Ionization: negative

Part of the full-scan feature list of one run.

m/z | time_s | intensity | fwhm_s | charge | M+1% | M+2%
247.813 | 1099 | 1.3e1 | 8 | - | - | -
442.674 | 1099 | 1.2e1 | 6 | - | - | -
592.570 | 1100 | 1.7e1 | 9 | - | - | -
233.818 | 1100 | 1.4e1 | 13 | - | - | -
396.834 | 1100 | 1.2e1 | 9 | - | - | -
635.559 | 1101 | 1.1e1 | 9 | - | - | -
404.709 | 1102 | 1.4e1 | 14 | - | - | -
529.687 | 1102 | 1.4e1 | 14 | - | - | -
408.707 | 1103 | 1.4e1 | 8 | - | - | -
504.613 | 1103 | 1.3e1 | 6 | - | - | -
508.610 | 1103 | 1.1e1 | 12 | - | - | -
394.832 | 1104 | 1.4e1 | 16 | - | - | -
148.901 | 1105 | 1.3e1 | 10 | - | - | -
356.718 | 1105 | 1.3e1 | 8 | - | - | -
222.820 | 1105 | 8.1e0 | 8 | - | - | -
145.898 | 1106 | 1.4e1 | 6 | - | - | -
142.896 | 1106 | 1.1e1 | 7 | - | - | -
395.841 | 1106 | 1.1e1 | 6 | - | - | -
190.886 | 1107 | 1.5e1 | 13 | - | - | -
668.527 | 1107 | 1.3e1 | 13 | - | - | -
243.814 | 1107 | 1.1e1 | 12 | - | - | -
534.725 | 1107 | 1.0e1 | 9 | - | - | -
426.756 | 1107 | 6.1e0 | 4 | - | - | -
330.767 | 1107 | 6.1e0 | 9 | - | - | -
597.556 | 1108 | 1.3e1 | 15 | - | - | -
247.818 | 1108 | 1.1e1 | 5 | - | - | -
444.684 | 1108 | 8.9e0 | 5 | - | - | -
421.727 | 1109 | 1.7e1 | 6 | - | - | -
296.790 | 1109 | 1.4e1 | 8 | - | - | -
259.830 | 1109 | 1.4e1 | 17 | - | - | -
187.889 | 1109 | 1.3e1 | 15 | - | - | -
398.839 | 1109 | 8.1e0 | 8 | - | - | -
403.715 | 1109 | 7.1e0 | 11 | - | - | -
189.888 | 1110 | 9.1e0 | 10 | - | - | -
188.889 | 1111 | 1.2e1 | 13 | - | - | -
359.707 | 1112 | 1.3e1 | 8 | - | - | -
558.646 | 1112 | 1.0e1 | 6 | - | - | -
596.590 | 1113 | 1.0e1 | 8 | - | - | -
398.718 | 1113 | 8.1e0 | 12 | - | - | -
625.709 | 1113 | 6.1e0 | 8 | - | - | -
214.827 | 1114 | 1.8e1 | 7 | - | - | -
129.937 | 1114 | 6.8e0 | 5 | - | - | -
431.685 | 1114 | 5.1e0 | 8 | - | - | -
115.916 | 1114 | 4.1e0 | 7 | - | - | -
507.607 | 1115 | 9.1e0 | 9 | - | - | -
217.872 | 1115 | 5.8e0 | 8 | - | - | -
452.775 | 1116 | 6.1e0 | 7 | - | - | -
393.823 | 1117 | 1.3e1 | 8 | - | - | -
422.737 | 1117 | 1.2e1 | 9 | - | - | -
143.896 | 1118 | 1.4e1 | 8 | - | - | -
296.793 | 1118 | 1.4e1 | 11 | - | - | -
392.831 | 1118 | 1.2e1 | 12 | - | - | -
357.710 | 1119 | 1.0e1 | 12 | - | - | -
444.693 | 1119 | 8.9e0 | 7 | - | - | -
642.604 | 1119 | 7.1e0 | 7 | - | - | -
539.727 | 1120 | 1.2e1 | 6 | - | - | -
249.815 | 1120 | 1.1e1 | 8 | - | - | -
541.694 | 1120 | 9.5e0 | 10 | - | - | -
344.856 | 1120 | 8.7e0 | 9 | - | - | -
401.804 | 1120 | 5.1e0 | 7 | - | - | -
298.791 | 1121 | 1.3e1 | 15 | - | - | -
524.615 | 1122 | 1.0e1 | 8 | - | - | -
251.819 | 1122 | 6.1e0 | 15 | - | - | -
148.901 | 1123 | 1.3e1 | 9 | - | - | -
404.708 | 1123 | 1.2e1 | 7 | - | - | -
446.677 | 1123 | 1.2e1 | 7 | - | - | -
449.666 | 1123 | 1.1e1 | 7 | - | - | -
190.889 | 1124 | 1.4e1 | 16 | - | - | -
102.951 | 1124 | 1.4e1 | 26 | - | - | -
215.827 | 1124 | 1.3e1 | 11 | - | - | -
500.790 | 1124 | 5.3e0 | 13 | - | - | -
145.901 | 1125 | 1.5e1 | 12 | - | - | -
273.797 | 1125 | 5.5e0 | 8 | - | - | -
394.824 | 1126 | 1.2e1 | 6 | - | - | -
184.894 | 1126 | 8.5e0 | 7 | - | - | -
544.709 | 1127 | 6.1e0 | 8 | - | - | -
213.827 | 1127 | 5.1e0 | 8 | - | - | -
309.803 | 1128 | 9.1e0 | 8 | - | - | -
485.707 | 1128 | 6.1e0 | 9 | - | - | -
218.831 | 1129 | 1.7e1 | 9 | - | - | -
216.826 | 1129 | 1.4e1 | 15 | - | - | -
358.716 | 1129 | 8.1e0 | 6 | - | - | -
316.881 | 1129 | 7.1e0 | 8 | - | - | -
190.886 | 1130 | 1.4e1 | 16 | - | - | -
449.768 | 1130 | 1.2e1 | 8 | - | - | -
390.819 | 1132 | 1.5e1 | 9 | - | - | -
679.593 | 1132 | 9.1e0 | 6 | - | - | -
183.015 | 1132 | 5.1e0 | 6 | - | - | -
474.675 | 1132 | 4.1e0 | 9 | - | - | -
143.895 | 1133 | 1.4e1 | 8 | - | - | -
394.728 | 1133 | 5.3e0 | 11 | - | - | -
157.932 | 1133 | 5.1e0 | 7 | - | - | -
230.821 | 1133 | 5.1e0 | 6 | - | - | -
517.639 | 1133 | 4.1e0 | 5 | - | - | -
231.817 | 1134 | 3.1e0 | 8 | - | - | -
448.677 | 1135 | 1.0e1 | 12 | - | - | -
531.723 | 1135 | 9.1e0 | 11 | - | - | -
481.670 | 1135 | 6.4e0 | 8 | - | - | -
340.864 | 1136 | 1.2e1 | 7 | - | - | -
391.839 | 1137 | 1.5e1 | 6 | - | - | -
355.730 | 1137 | 6.1e0 | 6 | - | - | -
332.785 | 1137 | 5.1e0 | 11 | - | - | -
188.884 | 1138 | 1.2e1 | 28 | - | - | -
434.664 | 1138 | 6.1e0 | 10 | - | - | -
596.584 | 1139 | 7.1e0 | 12 | - | - | -
220.826 | 1140 | 1.3e1 | 8 | - | - | -
215.829 | 1140 | 5.1e0 | 9 | - | - | -
352.859 | 1141 | 1.5e1 | 11 | - | - | -
261.826 | 1141 | 1.5e1 | 7 | - | - | -
418.684 | 1141 | 7.1e0 | 8 | - | - | -
249.809 | 1141 | 6.6e0 | 9 | - | - | -
392.833 | 1142 | 1.7e1 | 14 | - | - | -
293.804 | 1142 | 3.0e0 | 7 | - | - | -
444.697 | 1143 | 1.1e1 | 8 | - | - | -
145.904 | 1143 | 9.1e0 | 9 | - | - | -
357.724 | 1143 | 9.1e0 | 5 | - | - | -
640.599 | 1143 | 7.5e0 | 11 | - | - | -
293.754 | 1143 | 4.1e0 | 5 | - | - | -
390.828 | 1144 | 1.6e1 | 6 | - | - | -
143.898 | 1144 | 1.6e1 | 24 | - | - | -
115.920 | 1144 | 5.1e0 | 12 | - | - | -
721.619 | 1144 | 3.4e0 | 8 | - | - | -
446.689 | 1146 | 9.3e0 | 9 | - | - | -
381.819 | 1146 | 6.1e0 | 9 | - | - | -
460.689 | 1146 | 4.1e0 | 17 | - | - | -
540.715 | 1147 | 7.1e0 | 6 | - | - | -
192.885 | 1147 | 6.1e0 | 13 | - | - | -
297.801 | 1147 | 5.4e0 | 8 | - | - | -
453.773 | 1148 | 5.1e0 | 8 | - | - | -
306.878 | 1149 | 1.1e1 | 8 | - | - | -
451.676 | 1149 | 7.1e0 | 6 | - | - | -
434.669 | 1150 | 6.1e0 | 7 | - | - | -
298.793 | 1151 | 1.2e1 | 16 | - | - | -
145.899 | 1151 | 1.2e1 | 14 | - | - | -
344.868 | 1151 | 9.0e0 | 9 | - | - | -
599.584 | 1151 | 5.2e0 | 8 | - | - | -
183.010 | 1151 | 5.1e0 | 9 | - | - | -
396.835 | 1152 | 1.2e1 | 9 | - | - | -
459.780 | 1152 | 5.7e0 | 11 | - | - | -
357.711 | 1153 | 9.1e0 | 10 | - | - | -
620.658 | 1153 | 5.1e0 | 7 | - | - | -
259.833 | 1154 | 9.1e0 | 11 | - | - | -
538.722 | 1154 | 5.1e0 | 9 | - | - | -
301.794 | 1155 | 1.8e1 | 9 | - | - | -
260.821 | 1155 | 7.1e0 | 11 | - | - | -
257.825 | 1155 | 4.1e0 | 11 | - | - | -
485.717 | 1155 | 4.1e0 | 11 | - | - | -
218.830 | 1156 | 1.0e1 | 6 | - | - | -
448.674 | 1157 | 9.1e0 | 7 | - | - | -
190.889 | 1158 | 1.2e1 | 13 | - | - | -
391.833 | 1158 | 1.0e1 | 8 | - | - | -
219.826 | 1159 | 1.0e1 | 14 | - | - | -
304.869 | 1159 | 8.1e0 | 9 | - | - | -
261.821 | 1159 | 6.1e0 | 7 | - | - | -
115.919 | 1159 | 5.1e0 | 9 | - | - | -
402.714 | 1160 | 7.1e0 | 6 | - | - | -
233.815 | 1160 | 5.1e0 | 7 | - | - | -
231.813 | 1160 | 4.1e0 | 12 | - | - | -
505.661 | 1160 | 3.0e0 | 8 | - | - | -
144.899 | 1162 | 1.5e1 | 15 | - | - | -
237.869 | 1163 | 5.1e0 | 8 | - | - | -
316.873 | 1164 | 9.6e0 | 9 | - | - | -
677.601 | 1165 | 4.1e0 | 9 | - | - | -
103.918 | 1165 | 3.6e0 | 10 | - | - | -
